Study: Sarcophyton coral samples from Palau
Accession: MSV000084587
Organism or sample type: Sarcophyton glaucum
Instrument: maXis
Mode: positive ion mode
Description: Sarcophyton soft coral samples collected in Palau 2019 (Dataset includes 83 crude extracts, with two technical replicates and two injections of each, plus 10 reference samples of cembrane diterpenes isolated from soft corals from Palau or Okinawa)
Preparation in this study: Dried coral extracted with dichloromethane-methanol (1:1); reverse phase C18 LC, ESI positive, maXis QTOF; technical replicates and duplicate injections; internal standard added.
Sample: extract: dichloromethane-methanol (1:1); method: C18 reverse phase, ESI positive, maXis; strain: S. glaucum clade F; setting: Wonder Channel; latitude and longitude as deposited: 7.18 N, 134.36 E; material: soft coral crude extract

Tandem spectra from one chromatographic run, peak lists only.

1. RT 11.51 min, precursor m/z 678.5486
<mzs>136.045 150.063 165.067 178.099 206.133 220.149 331.252 358.299 359.301 360.313 376.313 422.300 423.303 424.300 614.547 615.551 616.557 675.591 676.520 676.590 678.548</mzs>
<intensities>1 1 1 1 1 1 2 16 4 3 1 38 11 3 30 13 2 2 1 1 100</intensities>

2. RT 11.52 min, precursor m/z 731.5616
<mzs>84.995 109.067 147.091 149.106 158.939 161.110 163.121 173.118 226.933 297.247 347.243 349.188 349.258 350.194 381.341 383.363 400.310 428.368 665.521 666.517 667.520 728.601 729.606 731.560</mzs>
<intensities>2 2 3 3 2 4 3 3 3 3 3 100 3 20 5 4 2 7 6 3 2 7 14 100</intensities>

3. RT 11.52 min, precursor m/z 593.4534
<mzs>91.019 119.054 123.089 133.071 145.074 157.075 185.108 187.123 199.128 203.090 213.150 226.939 255.194 283.197 295.139 310.295 311.297 328.327 337.204 338.205 339.210 355.176 389.178 558.534 590.478 591.475 593.451</mzs>
<intensities>4 3 4 4 3 3 3 3 8 3 4 4 13 4 3 4 3 3 100 26 8 3 3 3 3 12 55</intensities>

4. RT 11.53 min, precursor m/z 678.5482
<mzs>136.045 150.063 165.067 206.132 220.148 290.234 331.252 332.260 358.298 359.302 360.310 422.299 423.304 424.299 614.548 615.553 616.556 663.526 675.593 676.595 678.548</mzs>
<intensities>3 1 2 1 2 1 2 1 17 4 2 37 10 2 30 13 3 1 2 1 100</intensities>

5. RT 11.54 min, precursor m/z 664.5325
<mzs>136.044 137.098 145.077 147.092 149.106 158.938 226.934 293.119 344.282 345.283 346.297 347.298 380.276 408.285 409.283 410.285 495.261 597.488 599.493 600.531 601.535 602.532 603.460 604.456 661.449 661.546 662.541 664.533</mzs>
<intensities>3 2 2 2 2 3 3 4 18 5 6 2 2 30 14 4 2 5 3 45 19 4 3 2 3 6 7 100</intensities>

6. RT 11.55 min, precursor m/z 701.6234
<mzs>90.003 97.067 108.016 135.089 158.939 161.107 175.125 177.142 179.121 201.142 203.160 226.935 293.123 294.129 311.262 318.304 336.315 337.317 338.320 355.062 382.301 383.364 400.316 401.322 418.268 634.573 698.590 699.533</mzs>
<intensities>3 3 39 4 7 5 3 3 3 4 5 11 9 3 3 5 100 21 5 4 7 5 67 15 3 5 5 9</intensities>

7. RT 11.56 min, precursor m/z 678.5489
<mzs>136.046 150.061 165.067 178.097 220.149 248.183 279.108 331.255 358.299 359.304 360.312 422.300 423.303 424.302 614.548 615.553 616.554 675.586 676.560 678.548</mzs>
<intensities>2 1 2 1 1 1 1 1 16 5 3 39 10 2 34 13 3 1 1 100</intensities>

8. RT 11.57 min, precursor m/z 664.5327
<mzs>136.043 148.093 226.933 342.264 344.286 345.290 346.303 353.394 369.341 379.248 395.163 408.284 409.289 410.287 437.207 466.467 519.437 597.485 598.508 599.494 600.535 601.536 602.542 603.452 649.500 661.538 662.529 664.534</mzs>
<intensities>3 2 6 2 12 4 2 2 3 2 2 38 7 4 2 2 3 6 4 8 37 19 3 5 4 12 6 100</intensities>

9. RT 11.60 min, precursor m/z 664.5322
<mzs>90.942 109.070 128.114 158.937 226.935 337.207 342.266 344.284 345.282 347.299 380.255 385.221 408.283 409.288 410.282 466.461 547.430 597.474 598.518 599.509 600.530 601.534 602.528 603.459 604.459 661.536 662.536 664.533</mzs>
<intensities>5 8 7 8 7 4 6 17 5 3 4 4 39 11 7 7 4 6 8 16 39 19 4 12 4 39 42 100</intensities>

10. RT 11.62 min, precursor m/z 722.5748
<mzs>104.075 121.072 130.005 201.145 279.109 349.188 359.210 374.294 375.297 376.311 438.297 439.300 440.293 463.311 466.317 468.307 501.464 642.590 658.577 659.523 659.581 660.585 685.435 686.439 719.515 719.562 720.561 722.575</mzs>
<intensities>1 1 1 1 1 2 1 9 3 2 29 7 1 1 1 1 1 2 19 1 12 2 5 1 1 5 5 100</intensities>

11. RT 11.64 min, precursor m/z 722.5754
<mzs>104.075 125.015 152.041 209.094 264.180 307.247 349.191 358.308 374.294 375.298 376.310 438.294 439.299 440.291 501.470 587.545 590.556 642.579 658.575 659.578 660.573 661.593 685.434 686.444 719.554 720.560 722.575</mzs>
<intensities>1 1 1 1 1 1 2 1 13 2 1 28 8 2 1 1 1 1 23 12 1 1 3 1 4 2 100</intensities>

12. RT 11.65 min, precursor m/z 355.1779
<mzs>288.979 300.314 353.137 353.177 353.352 355.176</mzs>
<intensities>5 35 8 8 5 100</intensities>

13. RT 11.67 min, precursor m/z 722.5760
<mzs>104.075 152.043 311.138 349.188 374.294 375.299 376.308 438.296 439.299 440.301 441.301 587.536 590.556 642.579 658.575 659.580 660.581 661.590 685.433 707.551 719.560 720.565 722.575</mzs>
<intensities>1 1 1 1 13 5 1 30 10 3 1 1 1 1 23 11 3 1 2 1 3 2 100</intensities>

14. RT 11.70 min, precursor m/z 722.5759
<mzs>125.015 152.043 166.060 291.144 307.248 311.139 349.189 374.295 375.296 376.310 438.295 439.298 440.313 501.465 588.539 590.549 642.579 658.577 659.580 660.582 685.438 686.447 707.547 719.561 720.568 722.575</mzs>
<intensities>1 1 1 1 1 1 1 12 3 2 31 8 1 1 1 1 1 26 11 2 2 1 1 3 1 100</intensities>

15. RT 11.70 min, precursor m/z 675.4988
<mzs>136.043 293.123 294.127 295.129 383.359 421.336 422.300 423.302 614.548 615.478 615.572 672.526 673.493 673.522 673.570 675.497</mzs>
<intensities>2 100 18 3 3 2 7 2 8 2 3 2 2 3 2 83</intensities>

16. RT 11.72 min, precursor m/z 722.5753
<mzs>152.040 236.142 307.260 311.131 349.187 374.295 375.297 376.310 438.295 439.302 440.297 501.459 587.540 643.588 658.504 658.574 659.580 660.582 685.443 686.439 707.558 708.550 719.571 720.578 722.575</mzs>
<intensities>1 1 1 1 1 14 3 1 32 6 1 1 1 1 1 18 11 2 3 1 2 1 1 1 100</intensities>

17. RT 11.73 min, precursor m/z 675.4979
<mzs>135.089 145.070 227.160 293.123 294.126 295.137 358.300 383.359 405.149 422.299 531.427 613.444 614.460 614.552 615.464 615.556 617.467 672.546 673.483 673.539 675.499</mzs>
<intensities>3 4 3 86 12 3 4 7 3 10 3 3 3 15 7 5 4 5 4 6 100</intensities>

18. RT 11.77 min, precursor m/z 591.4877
<mzs>121.071 177.103 241.180 257.229 267.196 307.190 310.294 320.234 327.329 335.243 336.245 337.199 339.374 355.176 363.278 588.548 589.423 589.551 589.612 591.493</mzs>
<intensities>2 2 2 2 2 4 3 3 2 44 10 7 2 2 5 13 2 5 2 100</intensities>

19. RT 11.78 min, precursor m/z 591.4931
<mzs>95.051 158.940 265.190 307.193 308.196 320.236 335.244 336.248 337.201 337.249 343.185 363.279 364.281 455.219 576.577 588.550 589.424 589.473 589.549 591.494</mzs>
<intensities>2 2 1 3 2 2 41 9 6 2 2 3 2 1 1 9 2 2 2 100</intensities>

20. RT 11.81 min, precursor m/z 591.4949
<mzs>133.071 305.195 307.186 310.290 335.244 336.249 337.205 337.248 363.272 588.550 589.383 589.422 589.476 589.552 591.495</mzs>
<intensities>1 1 1 2 54 14 2 2 1 8 1 1 2 3 100</intensities>

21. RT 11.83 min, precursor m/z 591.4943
<mzs>130.062 305.198 307.189 310.300 335.244 336.248 588.550 589.392 589.553 591.495</mzs>
<intensities>1 1 2 1 63 9 8 3 3 100</intensities>

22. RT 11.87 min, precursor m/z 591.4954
<mzs>93.040 123.013 123.084 226.937 310.299 335.246 336.244 384.985 459.184 588.553 589.391 589.558 591.494</mzs>
<intensities>3 5 3 7 6 73 14 3 3 24 6 13 100</intensities>

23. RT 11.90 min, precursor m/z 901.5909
<mzs>515.237 531.234 532.234 559.233 560.229 563.262 564.264 575.246 590.265 591.258 592.262 593.271 607.255 622.281 623.286 624.293 625.290 626.270 707.502 833.625 834.641 869.562 870.570 871.561 872.575 897.748 899.699 901.587</mzs>
<intensities>4 9 2 9 4 20 7 2 3 100 38 4 3 11 65 19 8 2 2 3 3 12 12 5 3 3 6 55</intensities>

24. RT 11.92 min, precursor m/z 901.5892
<mzs>515.239 531.235 532.242 559.233 560.241 563.266 564.266 575.267 590.250 591.258 592.265 593.263 607.259 622.282 623.286 624.288 625.299 869.563 870.559 871.563 899.694 901.592</mzs>
<intensities>3 10 4 13 4 19 7 2 4 100 40 12 5 17 50 16 6 15 9 3 3 37</intensities>

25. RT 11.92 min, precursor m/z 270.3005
<mzs>69.032 83.050 102.097 184.184 186.200 187.206 226.235 270.301</mzs>
<intensities>5 4 4 5 43 2 14 100</intensities>

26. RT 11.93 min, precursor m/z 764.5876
<mzs>101.037 128.114 135.089 147.091 149.107 224.185 226.934 273.236 362.263 383.349 416.307 417.307 480.310 481.302 559.519 568.526 628.562 642.587 643.586 658.573 700.583 701.586 702.600 707.521 761.639 762.581 762.630 764.585</mzs>
<intensities>3 7 3 4 3 3 5 3 4 3 12 3 20 6 3 8 10 3 4 5 25 11 3 3 4 5 6 100</intensities>

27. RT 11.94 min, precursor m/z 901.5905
<mzs>515.238 531.237 532.238 533.244 559.233 560.238 563.265 564.270 565.271 591.260 592.263 593.263 622.280 623.285 624.287 625.276 869.569 870.566 871.573 901.589</mzs>
<intensities>3 14 4 2 10 6 17 8 2 100 35 12 10 53 22 4 15 9 5 38</intensities>

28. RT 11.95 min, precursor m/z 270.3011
<mzs>102.095 114.098 132.961 136.084 158.168 186.200 187.203 226.234 227.239 228.249 254.231 270.300</mzs>
<intensities>5 2 2 2 2 26 6 13 2 2 4 100</intensities>

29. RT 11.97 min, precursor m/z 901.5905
<mzs>531.232 532.237 559.233 560.234 563.268 564.269 590.248 591.260 592.263 593.267 622.283 623.288 624.286 625.288 869.561 870.568 871.572 901.590</mzs>
<intensities>10 6 9 4 18 8 5 100 31 9 14 45 19 2 19 10 3 40</intensities>

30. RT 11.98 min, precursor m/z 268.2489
<mzs>83.050 100.079 102.094 156.160 186.199 226.235 229.112 268.245</mzs>
<intensities>12 9 9 7 100 59 7 22</intensities>
